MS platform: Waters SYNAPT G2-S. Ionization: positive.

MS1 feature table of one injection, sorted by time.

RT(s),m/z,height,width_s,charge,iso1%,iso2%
748,466.227,2.9e2,15,-,-,-
748,350.193,2.9e2,11,-,-,-
749,296.291,4.6e2,12,-,-,-
749,318.093,3.9e2,28,-,-,-
749,313.067,3.4e2,53,-,-,-
749,416.147,3.1e2,19,-,-,-
750,614.473,3.7e2,5,-,-,-
750,361.082,3.4e2,7,-,-,-
750,812.892,3.3e2,19,-,-,-
750,357.092,3.3e2,19,-,-,-
751,490.153,5.1e2,11,-,-,-
751,331.094,4.6e2,44,-,-,-
751,532.234,4.5e2,45,-,-,-
751,630.278,4.2e2,10,-,-,-
751,471.113,4.2e2,50,-,-,-
751,385.141,3.6e2,16,-,-,-
751,326.101,3.3e2,5,-,-,-
752,337.135,4.2e2,9,-,-,-
752,745.341,3.6e2,22,-,-,-
752,384.103,3.4e2,74,-,-,-
752,363.305,3.1e2,10,-,-,-
753,670.819,4.3e2,11,-,-,-
753,701.307,4.0e2,69,-,-,-
753,365.105,3.6e2,34,-,-,-
753,378.094,3.6e2,30,-,-,-
753,502.192,3.5e2,23,-,-,-
753,273.073,3.4e2,20,-,-,-
753,603.270,3.4e2,22,-,-,-
753,691.592,3.1e2,6,-,-,-
753,580.287,3.0e2,27,-,-,-
754,422.188,5.2e2,20,-,-,-
754,529.191,4.2e2,37,-,-,-
754,643.260,3.7e2,22,-,-,-
754,182.985,2.9e2,32,-,-,-
755,332.184,5.8e2,14,-,-,-
755,280.113,4.3e2,14,-,-,-
755,301.068,4.0e2,10,-,-,-
755,813.391,3.6e2,25,-,-,-
755,429.312,3.3e2,26,-,-,-
755,376.352,3.3e2,57,-,-,-
